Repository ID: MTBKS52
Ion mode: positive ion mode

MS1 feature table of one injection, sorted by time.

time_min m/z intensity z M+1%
10.49 492.277 6.8e1 - -
10.49 452.243 4.6e1 - -
10.49 412.217 2.8e1 - -
10.49 541.310 2.0e1 - -
10.49 286.621 1.9e1 - -
10.49 182.979 1.7e1 - -
10.50 540.315 5.6e1 - -
10.52 139.991 3.3e1 - -
10.54 141.962 3.8e1 - -
10.54 169.980 1.7e1 - -
10.56 480.307 2.0e1 - -
10.57 368.141 5.1e1 - -
10.57 734.298 2.5e1 - -
10.57 722.432 1.7e1 - -
10.58 315.195 5.3e1 - -
10.58 294.218 3.8e1 1 26
10.58 568.235 2.0e1 - -
10.59 309.207 3.0e1 - -
10.59 1043.015 2.9e1 - -
10.59 593.236 2.5e1 - -
10.59 730.780 2.3e1 - -
10.59 767.292 1.6e1 - -
10.59 732.784 1.6e1 - -
10.59 795.194 1.5e1 - -
10.60 1043.522 6.0e1 2 83
10.60 677.380 5.9e1 - -
10.60 733.298 5.8e1 - -
10.60 708.419 4.0e1 - -
10.60 1353.748 3.7e1 - -
10.60 1406.667 3.5e1 1 97
10.60 728.296 2.7e1 1 52
10.60 674.295 2.4e1 - -
10.60 735.300 2.4e1 - -
10.60 1380.707 2.1e1 - -
10.60 664.797 1.6e1 - -
10.60 752.278 1.6e1 - -
10.60 263.234 1.5e1 - -
10.60 368.146 5.8e1 2 47
10.60 673.304 5.5e1 - -
10.60 366.145 5.1e1 2 32
10.60 569.244 4.3e1 - -
10.60 734.312 3.0e1 - -
10.60 1371.799 2.2e1 1 41
10.60 279.236 1.5e1 - -
10.61 702.360 5.3e1 - -
10.61 577.276 4.8e1 - -
10.61 243.214 4.7e1 - -
10.61 1042.523 3.8e1 - -
10.61 286.121 2.5e1 - -
10.61 269.177 2.4e1 - -
10.61 703.837 2.1e1 - -
10.61 573.240 1.7e1 - -
10.62 229.142 2.4e1 - -
10.62 779.302 2.2e1 - -
10.62 285.120 1.7e1 - -
10.63 468.308 5.4e1 - -
10.64 154.992 1.7e1 - -
10.66 295.233 1.5e1 - -
10.67 304.300 2.5e1 - -
10.67 143.962 1.5e1 - -
10.67 165.987 1.5e1 - -
10.68 130.969 2.7e1 - -
10.69 458.266 3.4e1 - -
10.69 432.220 2.7e1 - -
10.70 186.964 3.5e1 - -
10.71 277.220 1.5e1 - -
10.71 412.212 3.3e1 - -
10.72 540.308 7.3e1 - -
10.72 617.249 3.3e1 - -
10.72 111.981 1.6e1 - -
10.73 452.250 6.1e1 - -
10.73 541.320 2.5e1 - -
10.75 186.958 3.7e1 - -
10.75 240.102 1.6e1 - -
10.77 128.954 3.5e1 - -
10.77 494.325 2.9e1 - -
10.77 1046.555 1.7e1 - -
10.79 139.989 4.1e1 - -
10.80 241.887 2.2e1 - -
10.82 111.520 2.6e1 - -
10.84 184.989 2.1e1 - -
10.85 128.956 3.1e1 - -
10.87 184.985 2.5e1 - -
10.88 353.271 3.5e1 - -
10.88 115.964 2.1e1 - -
10.90 130.972 2.0e1 - -
10.91 139.990 3.2e1 - -
10.91 111.985 1.6e1 - -
10.92 184.989 2.7e1 - -
10.93 1046.569 1.6e1 - -
10.96 186.962 3.8e1 - -
10.96 233.157 1.7e1 - -
10.97 331.140 5.1e1 1 28
10.97 348.141 4.1e1 - -
10.97 330.132 2.9e1 - -
10.97 184.984 2.8e1 - -
10.97 606.342 2.6e1 - -
10.97 259.206 2.6e1 - -
10.97 607.354 2.4e1 - -
10.97 335.138 1.9e1 - -
10.98 333.143 4.5e1 - -
10.98 141.961 4.4e1 - -
10.98 553.427 4.4e1 - -
10.98 595.293 3.8e1 - -
10.98 317.208 2.7e1 - -
10.98 617.272 2.9e1 - -
11.00 184.989 2.4e1 - -
11.01 140.999 1.8e1 - -
11.02 139.990 3.5e1 - -
11.02 130.967 2.8e1 - -
11.04 128.953 3.2e1 - -
11.04 432.889 3.0e1 - -
11.04 430.891 2.9e1 - -
11.04 1016.553 2.3e1 - -
11.04 494.334 3.1e1 - -
11.04 111.984 1.6e1 - -
11.06 351.154 2.8e1 - -
11.08 355.285 2.9e1 - -
11.08 499.327 2.3e1 - -
11.08 696.414 1.9e1 - -
11.08 661.380 1.8e1 1 61
11.09 141.961 2.8e1 - -
11.09 337.275 2.3e1 - -
11.09 154.995 2.1e1 - -
11.11 259.204 3.5e1 - -
11.12 559.173 6.7e1 - -
11.12 1063.421 3.8e1 - -
11.12 991.501 3.3e1 - -
11.13 1031.494 4.3e1 1 67
11.13 1067.456 1.7e1 - -
11.14 561.180 6.1e1 - -
11.14 467.131 3.7e1 - -
11.14 128.951 3.3e1 - -
11.14 533.214 2.6e1 - -
11.14 1062.430 2.6e1 - -
11.15 143.965 2.1e1 - -
11.15 549.218 1.7e1 - -
11.15 471.128 1.7e1 - -
11.15 307.194 2.5e1 - -
11.15 281.086 2.4e1 - -
11.15 469.121 2.0e1 - -
11.19 983.563 3.3e1 - -
11.20 291.195 5.2e1 - -
11.20 982.539 4.7e1 - -
11.20 140.996 2.1e1 - -
11.20 115.967 2.0e1 - -
11.20 471.154 2.3e1 - -
11.21 494.327 3.0e1 - -
11.21 534.209 2.7e1 - -
11.21 370.165 1.8e1 - -
11.22 955.587 5.3e1 - -
11.22 113.964 4.1e1 - -
11.23 500.275 6.6e1 1 34
11.24 410.194 2.0e1 - -
11.25 997.619 4.9e1 - -
11.25 536.206 1.5e1 - -
11.26 240.101 6.6e1 - -
11.26 186.968 2.4e1 - -
11.26 288.137 1.9e1 - -
11.26 576.262 1.5e1 - -
11.26 1039.687 7.4e1 1 77
11.26 548.295 6.5e1 1 47
11.27 547.293 5.4e1 2 38
11.27 619.257 4.9e1 - -
11.27 1120.603 3.6e1 - -
11.27 502.328 2.7e1 - -
11.27 335.168 2.5e1 - -
11.27 1152.541 2.3e1 - -
11.27 337.170 2.2e1 - -
11.27 143.961 1.9e1 - -
11.27 558.298 1.7e1 - -
11.27 549.799 1.5e1 - -
11.28 287.630 4.9e1 - -
11.28 288.634 3.6e1 - -
11.28 620.261 3.2e1 - -
11.28 184.072 3.1e1 - -
11.28 546.792 2.6e1 - -
11.28 115.962 2.0e1 - -
11.28 289.634 2.0e1 - -
11.31 596.308 5.0e1 - -
11.31 295.228 5.1e1 1 18
11.31 141.987 1.7e1 - -
11.31 639.195 1.5e1 - -
11.33 100.507 2.5e1 - -
11.34 546.367 5.5e1 - -
11.34 440.278 3.6e1 - -
11.34 551.293 1.5e1 - -
11.35 568.238 5.9e1 - -
11.35 539.309 4.6e1 - -
11.35 186.964 3.1e1 - -
11.35 243.212 2.3e1 - -
11.36 1051.617 6.9e1 1 66
11.36 544.274 5.2e1 - -
11.36 569.252 3.5e1 - -
11.36 515.319 3.1e1 - -
11.36 617.250 2.9e1 - -
11.36 573.237 2.0e1 - -
11.37 158.962 6.1e1 - -
11.37 355.286 5.9e1 - -
11.37 560.382 5.9e1 - -
